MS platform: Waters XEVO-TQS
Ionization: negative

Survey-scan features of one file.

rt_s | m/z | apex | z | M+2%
21 | 61.771 | 9.1e6 | - | -
26 | 62.091 | 1.3e7 | - | -
26 | 62.155 | 1.2e7 | - | -
26 | 61.707 | 9.5e6 | - | -
29 | 61.579 | 6.9e6 | - | -
34 | 238.985 | 1.0e8 | - | -
34 | 164.978 | 7.0e7 | - | -
34 | 164.786 | 5.8e7 | - | -
37 | 222.852 | 1.3e8 | - | -
37 | 339.237 | 8.8e7 | - | -
37 | 339.301 | 8.5e7 | - | -
37 | 473.090 | 8.1e7 | - | -
37 | 238.729 | 8.1e7 | - | -
37 | 473.154 | 8.0e7 | - | -
37 | 472.962 | 7.8e7 | - | -
37 | 339.365 | 7.5e7 | - | -
37 | 472.898 | 7.1e7 | - | -
37 | 472.834 | 7.0e7 | - | -
37 | 238.601 | 5.7e7 | - | -
37 | 296.730 | 3.4e7 | - | -
37 | 297.178 | 3.1e7 | - | -
37 | 299.034 | 3.0e7 | - | -
37 | 299.098 | 3.0e7 | - | -
37 | 298.778 | 2.9e7 | - | -
37 | 298.906 | 2.9e7 | - | -
37 | 298.842 | 2.9e7 | - | -
37 | 298.970 | 2.8e7 | - | -
37 | 353.000 | 2.5e7 | - | -
37 | 298.714 | 2.5e7 | - | -
37 | 299.162 | 2.5e7 | - | -
37 | 298.650 | 2.5e7 | - | -
37 | 298.586 | 2.4e7 | - | -
37 | 299.290 | 2.4e7 | - | -
37 | 352.872 | 2.4e7 | - | -
37 | 298.522 | 2.3e7 | - | -
37 | 352.744 | 2.3e7 | - | -
37 | 352.808 | 2.3e7 | - | -
40 | 472.770 | 5.8e7 | - | -
40 | 451.262 | 2.4e7 | - | -
42 | 283.542 | 1.3e8 | - | -
42 | 282.646 | 1.3e8 | - | -
42 | 449.917 | 7.0e7 | - | -
42 | 451.646 | 6.8e7 | - | -
42 | 449.981 | 6.7e7 | - | -
42 | 241.226 | 6.3e7 | - | -
42 | 241.098 | 6.2e7 | - | -
42 | 241.162 | 6.1e7 | - | -
42 | 241.034 | 5.9e7 | - | -
42 | 240.970 | 5.9e7 | - | -
42 | 241.354 | 5.9e7 | - | -
42 | 241.290 | 5.6e7 | - | -
42 | 240.906 | 5.6e7 | - | -
42 | 240.842 | 5.4e7 | - | -
42 | 240.778 | 4.4e7 | - | -
42 | 240.714 | 3.8e7 | - | -
42 | 451.518 | 3.2e7 | - | -
42 | 299.226 | 2.8e7 | - | -
42 | 240.650 | 2.8e7 | - | -
42 | 299.354 | 2.2e7 | - | -
45 | 255.502 | 1.3e8 | - | -
45 | 255.438 | 1.3e8 | - | -
45 | 255.374 | 1.3e8 | - | -
45 | 255.310 | 1.3e8 | - | -
45 | 255.246 | 1.3e8 | - | -
45 | 255.182 | 1.3e8 | - | -
45 | 283.158 | 1.3e8 | - | -
45 | 283.222 | 1.3e8 | - | -
45 | 283.286 | 1.3e8 | - | -
45 | 283.094 | 1.3e8 | - | -
45 | 283.350 | 1.3e8 | - | -
45 | 282.710 | 1.3e8 | - | -
45 | 283.414 | 1.3e8 | - | -
45 | 283.478 | 1.3e8 | - | -
45 | 282.774 | 1.3e8 | - | -
45 | 283.030 | 1.3e8 | - | -
45 | 282.902 | 1.3e8 | - | -
45 | 282.966 | 1.3e8 | - | -
45 | 282.838 | 1.3e8 | - | -
45 | 254.670 | 1.3e8 | - | -
45 | 254.734 | 1.3e8 | - | -
45 | 254.798 | 1.3e8 | - | -
45 | 254.926 | 1.3e8 | - | -
45 | 254.990 | 1.3e8 | - | -
45 | 255.054 | 1.3e8 | - | -
45 | 255.118 | 1.3e8 | - | -
45 | 254.862 | 1.3e8 | - | -
45 | 274.964 | 2.9e7 | - | -
45 | 274.772 | 2.8e7 | - | -
45 | 274.836 | 2.6e7 | - | -
45 | 274.900 | 2.5e7 | - | -
45 | 275.028 | 2.5e7 | - | -
45 | 274.708 | 2.2e7 | - | -
54 | 178.998 | 2.5e7 | - | -
54 | 179.254 | 2.4e7 | - | -
54 | 179.318 | 1.9e7 | - | -
54 | 178.614 | 1.6e7 | - | -
54 | 178.550 | 1.3e7 | - | -
54 | 150.957 | 8.3e6 | - | -
54 | 151.149 | 8.2e6 | - | -
54 | 325.345 | 8.0e6 | - | -
54 | 179.447 | 7.9e6 | - | -
54 | 150.573 | 6.8e6 | - | -
57 | 61.835 | 5.6e7 | - | -
57 | 61.899 | 5.4e7 | - | -
57 | 62.027 | 5.2e7 | - | -
57 | 62.091 | 5.1e7 | - | -
57 | 61.707 | 4.8e7 | - | -
57 | 61.771 | 4.8e7 | - | -
57 | 61.643 | 4.6e7 | - | -
57 | 62.219 | 4.3e7 | - | -
57 | 61.579 | 3.9e7 | - | -
57 | 61.515 | 3.2e7 | - | -
57 | 178.934 | 2.8e7 | - | -
57 | 178.806 | 2.7e7 | - | -
57 | 179.062 | 2.7e7 | - | -
57 | 178.870 | 2.7e7 | - | -
57 | 179.126 | 2.5e7 | - | -
57 | 178.742 | 2.5e7 | - | -
57 | 178.678 | 2.3e7 | - | -
57 | 61.451 | 1.8e7 | - | -
57 | 179.382 | 1.4e7 | - | -
57 | 147.244 | 8.6e6 | - | -
57 | 150.765 | 8.4e6 | - | -
59 | 61.963 | 5.8e7 | - | -
59 | 62.155 | 5.2e7 | - | -
59 | 62.283 | 2.9e7 | - | -
62 | 243.403 | 2.3e7 | - | -
62 | 243.339 | 1.7e7 | - | -
62 | 243.275 | 1.2e7 | - | -
62 | 146.475 | 7.2e6 | - | -
64 | 688.291 | 6.6e7 | - | -
64 | 688.355 | 6.4e7 | - | -
64 | 688.227 | 5.9e7 | - | -
64 | 687.971 | 5.9e7 | - | -
64 | 688.035 | 5.8e7 | - | -
64 | 688.163 | 5.8e7 | - | -
64 | 688.419 | 5.8e7 | - | -
64 | 688.099 | 5.7e7 | - | -
64 | 688.547 | 5.3e7 | - | -
64 | 687.907 | 5.2e7 | - | -
64 | 688.483 | 5.0e7 | - | -
64 | 687.843 | 4.7e7 | - | -
64 | 687.779 | 4.6e7 | - | -
64 | 688.611 | 4.2e7 | - | -
64 | 688.675 | 4.0e7 | - | -
64 | 688.739 | 3.6e7 | - | -
64 | 687.715 | 3.0e7 | - | -
64 | 688.803 | 3.0e7 | - | -
64 | 689.187 | 2.8e7 | - | -
64 | 688.867 | 2.6e7 | - | -
64 | 689.059 | 2.6e7 | - | -
64 | 689.251 | 2.5e7 | - | -
64 | 689.379 | 2.5e7 | - | -
64 | 689.443 | 2.5e7 | - | -
64 | 687.651 | 2.4e7 | - | -
70 | 450.430 | 1.0e7 | - | -
70 | 478.211 | 9.4e6 | - | -
70 | 478.275 | 9.2e6 | - | -
70 | 477.955 | 9.2e6 | - | -
70 | 478.147 | 8.8e6 | - | -
70 | 478.019 | 8.5e6 | - | -
70 | 478.595 | 8.1e6 | - | -
70 | 478.467 | 8.0e6 | - | -
72 | 449.853 | 1.2e7 | - | -
72 | 478.339 | 1.0e7 | - | -
72 | 140.905 | 1.0e7 | - | -
72 | 141.033 | 9.0e6 | - | -
72 | 478.403 | 8.8e6 | - | -
72 | 478.083 | 7.4e6 | - | -
72 | 140.649 | 7.2e6 | - | -
72 | 141.161 | 7.2e6 | - | -
72 | 450.622 | 6.8e6 | - | -
75 | 178.486 | 9.4e6 | - | -
78 | 150.829 | 1.0e7 | - | -
78 | 450.558 | 8.5e6 | - | -
85 | 241.994 | 4.2e7 | - | -
85 | 242.058 | 4.1e7 | - | -
85 | 241.866 | 3.9e7 | - | -
85 | 241.930 | 3.8e7 | - | -
85 | 242.186 | 3.8e7 | - | -
85 | 242.122 | 3.8e7 | - | -
85 | 241.802 | 3.5e7 | - | -
85 | 242.314 | 3.5e7 | - | -
85 | 242.250 | 3.5e7 | - | -
85 | 242.378 | 3.2e7 | - | -
85 | 242.442 | 2.8e7 | - | -
85 | 241.674 | 2.6e7 | - | -
85 | 242.506 | 1.9e7 | - | -
88 | 150.893 | 1.1e7 | - | -
88 | 554.640 | 8.0e6 | - | -
88 | 151.085 | 7.7e6 | - | -
91 | 140.969 | 9.2e6 | - | -
91 | 141.097 | 8.8e6 | - | -
91 | 554.384 | 7.7e6 | - | -
91 | 806.768 | 7.5e6 | - | -
91 | 554.320 | 7.2e6 | - | -
91 | 554.064 | 7.1e6 | - | -
91 | 554.448 | 6.9e6 | - | -
93 | 806.064 | 1.5e7 | - | -
93 | 806.256 | 1.4e7 | - | -
93 | 806.128 | 1.2e7 | - | -
93 | 805.872 | 1.2e7 | - | -
93 | 806.320 | 1.2e7 | - | -
93 | 806.000 | 1.1e7 | - | -
93 | 806.384 | 1.1e7 | - | -
93 | 806.192 | 1.1e7 | - | -
93 | 806.704 | 1.1e7 | - | -
93 | 805.936 | 1.1e7 | - | -
93 | 806.448 | 9.7e6 | - | -
93 | 140.777 | 9.1e6 | - | -
93 | 806.576 | 8.9e6 | - | -
93 | 140.841 | 8.4e6 | - | -
93 | 806.512 | 8.1e6 | - | -
93 | 806.640 | 7.9e6 | - | -
93 | 805.744 | 7.7e6 | - | -
93 | 805.808 | 7.2e6 | - | -
93 | 807.024 | 7.1e6 | - | -
93 | 554.576 | 7.0e6 | - | -
96 | 141.225 | 7.0e6 | - | -
99 | 449.981 | 1.7e7 | - | -
99 | 450.045 | 1.7e7 | - | -
99 | 450.173 | 1.6e7 | - | -
99 | 449.917 | 1.5e7 | - | -
99 | 449.789 | 1.5e7 | - | -
99 | 450.366 | 1.3e7 | - | -
99 | 450.302 | 1.3e7 | - | -
99 | 450.109 | 1.3e7 | - | -
99 | 450.237 | 1.2e7 | - | -
99 | 449.725 | 1.1e7 | - | -
99 | 450.494 | 1.1e7 | - | -
99 | 151.021 | 8.6e6 | - | -
101 | 179.190 | 2.3e7 | - | -
104 | 645.214 | 1.3e7 | - | -
104 | 645.278 | 1.2e7 | - | -
104 | 645.085 | 1.2e7 | - | -
104 | 645.022 | 9.8e6 | - | -
104 | 645.470 | 9.4e6 | - | -
104 | 645.341 | 9.1e6 | - | -
104 | 645.533 | 8.7e6 | - | -
104 | 645.598 | 8.6e6 | - | -
104 | 645.406 | 8.5e6 | - | -
104 | 644.957 | 8.3e6 | - | -
104 | 644.765 | 7.9e6 | - | -
104 | 644.829 | 7.5e6 | - | -
104 | 477.891 | 7.1e6 | - | -
107 | 645.149 | 1.1e7 | - | -
107 | 644.893 | 8.3e6 | - | -
109 | 150.701 | 7.3e6 | - | -
112 | 450.686 | 6.7e6 | - | -
114 | 197.885 | 3.2e7 | - | -
114 | 197.821 | 2.9e7 | - | -
114 | 195.836 | 2.6e7 | - | -
114 | 195.900 | 2.6e7 | - | -
114 | 195.772 | 2.4e7 | - | -
114 | 197.500 | 2.4e7 | - | -
114 | 197.564 | 2.4e7 | - | -
114 | 195.644 | 2.2e7 | - | -
114 | 198.013 | 2.2e7 | - | -
114 | 195.708 | 2.2e7 | - | -
114 | 196.028 | 2.1e7 | - | -
114 | 195.964 | 1.8e7 | - | -
114 | 199.933 | 1.4e7 | - | -
114 | 197.308 | 1.4e7 | - | -
114 | 195.324 | 1.3e7 | - | -
114 | 195.388 | 1.2e7 | - | -
114 | 199.613 | 1.1e7 | - | -
114 | 200.061 | 1.0e7 | - | -
114 | 198.141 | 1.0e7 | - | -
114 | 196.156 | 8.9e6 | - | -
114 | 195.260 | 8.0e6 | - | -
117 | 197.692 | 2.9e7 | - | -
117 | 197.756 | 2.8e7 | - | -
117 | 197.628 | 2.6e7 | - | -
117 | 197.949 | 2.3e7 | - | -
117 | 197.436 | 2.0e7 | - | -
117 | 195.580 | 2.0e7 | - | -
117 | 195.516 | 1.7e7 | - | -
117 | 196.092 | 1.6e7 | - | -
117 | 198.077 | 1.5e7 | - | -
117 | 197.372 | 1.5e7 | - | -
117 | 195.452 | 1.5e7 | - | -
117 | 199.805 | 1.3e7 | - | -
117 | 199.677 | 1.1e7 | - | -
117 | 199.997 | 1.1e7 | - | -
117 | 199.741 | 1.0e7 | - | -
117 | 199.869 | 1.0e7 | - | -
117 | 199.421 | 9.5e6 | - | -
117 | 197.244 | 9.2e6 | - | -
117 | 199.549 | 8.8e6 | - | -
117 | 199.357 | 8.2e6 | - | -
117 | 164.722 | 7.0e6 | - | -
120 | 452.222 | 3.9e7 | - | -
120 | 451.902 | 3.6e7 | - | -
120 | 452.094 | 3.5e7 | - | -
120 | 451.966 | 3.4e7 | - | -
120 | 452.158 | 3.4e7 | - | -
120 | 452.350 | 3.3e7 | - | -
120 | 451.838 | 3.3e7 | - | -
120 | 452.286 | 3.3e7 | - | -
120 | 451.774 | 3.0e7 | - | -
120 | 452.030 | 2.9e7 | - | -
120 | 451.646 | 2.9e7 | - | -
120 | 452.414 | 2.9e7 | - | -
120 | 451.710 | 2.7e7 | - | -
120 | 452.478 | 2.4e7 | - | -
120 | 451.582 | 2.1e7 | - | -
120 | 452.542 | 1.9e7 | - | -
120 | 451.518 | 1.2e7 | - | -
120 | 452.734 | 1.2e7 | - | -
120 | 452.670 | 1.1e7 | - | -
120 | 134.439 | 9.3e6 | - | -
120 | 164.786 | 8.1e6 | - | -
120 | 161.072 | 7.5e6 | - | -
122 | 134.887 | 1.7e7 | - | -
122 | 134.823 | 1.7e7 | - | -
122 | 134.951 | 1.7e7 | - | -
122 | 135.015 | 1.6e7 | - | -
122 | 134.759 | 1.6e7 | - | -
122 | 160.688 | 1.5e7 | - | -
122 | 134.631 | 1.5e7 | - | -
122 | 160.816 | 1.4e7 | - | -
122 | 160.752 | 1.3e7 | - | -
122 | 160.560 | 1.3e7 | - | -
122 | 160.624 | 1.2e7 | - | -
122 | 160.496 | 1.2e7 | - | -
122 | 160.880 | 1.1e7 | - | -
122 | 160.944 | 1.1e7 | - | -
122 | 161.136 | 9.8e6 | - | -
122 | 160.432 | 8.9e6 | - | -
122 | 135.143 | 8.9e6 | - | -
122 | 164.978 | 8.6e6 | - | -
122 | 449.661 | 7.6e6 | - | -
125 | 134.695 | 1.3e7 | - | -
125 | 162.737 | 1.3e7 | - | -
125 | 162.545 | 1.3e7 | - | -
125 | 135.079 | 1.3e7 | - | -
125 | 162.801 | 1.2e7 | - | -
125 | 162.673 | 1.1e7 | - | -
125 | 134.567 | 1.0e7 | - | -
125 | 134.503 | 1.0e7 | - | -
125 | 162.481 | 8.4e6 | - | -
128 | 163.057 | 1.0e7 | - | -
128 | 162.417 | 9.8e6 | - | -
128 | 162.929 | 8.8e6 | - | -
130 | 162.353 | 8.4e6 | - | -
130 | 257.743 | 6.8e6 | - | -
133 | 161.008 | 9.0e6 | - | -
133 | 257.551 | 8.3e6 | - | -
133 | 160.304 | 7.5e6 | - | -
133 | 257.935 | 7.2e6 | - | -
133 | 255.630 | 7.1e6 | - | -
136 | 164.850 | 7.4e6 | - | -
136 | 164.658 | 7.3e6 | - | -
136 | 164.914 | 6.9e6 | - | -
136 | 257.999 | 6.9e6 | - | -
136 | 165.042 | 6.8e6 | - | -
138 | 162.865 | 1.4e7 | - | -
138 | 162.609 | 1.3e7 | - | -
138 | 162.993 | 1.1e7 | - | -
138 | 163.121 | 7.2e6 | - | -
159 | 160.688 | 1.0e7 | - | -
159 | 160.816 | 9.8e6 | - | -
159 | 160.752 | 9.6e6 | - | -
159 | 160.880 | 9.2e6 | - | -
159 | 160.560 | 9.2e6 | - | -
159 | 162.801 | 8.8e6 | - | -
159 | 162.609 | 8.4e6 | - | -
159 | 162.737 | 8.4e6 | - | -
159 | 162.993 | 7.9e6 | - | -
159 | 162.865 | 7.9e6 | - | -
159 | 162.545 | 7.8e6 | - | -
159 | 160.624 | 7.8e6 | - | -
159 | 162.673 | 7.6e6 | - | -
159 | 162.929 | 7.5e6 | - | -
159 | 163.121 | 6.9e6 | - | -
159 | 160.944 | 6.9e6 | - | -
159 | 160.496 | 6.8e6 | - | -
162 | 195.836 | 2.0e7 | - | -
162 | 195.964 | 2.0e7 | - | -
162 | 195.580 | 1.9e7 | - | -
162 | 198.013 | 1.9e7 | - | -
162 | 198.077 | 1.6e7 | - | -
162 | 195.516 | 1.5e7 | - | -
162 | 195.388 | 1.5e7 | - | -
162 | 199.613 | 1.5e7 | - | -
162 | 195.452 | 1.4e7 | - | -
162 | 199.741 | 1.3e7 | - | -
162 | 196.092 | 1.3e7 | - | -
162 | 199.805 | 1.3e7 | - | -
162 | 195.324 | 1.1e7 | - | -
162 | 199.997 | 1.1e7 | - | -
162 | 255.182 | 1.0e7 | - | -
162 | 199.421 | 1.0e7 | - | -
162 | 199.933 | 1.0e7 | - | -
162 | 199.485 | 9.8e6 | - | -
162 | 197.244 | 9.0e6 | - | -
162 | 200.061 | 8.3e6 | - | -
162 | 199.357 | 7.9e6 | - | -
162 | 254.734 | 7.6e6 | - | -
165 | 197.692 | 2.7e7 | - | -
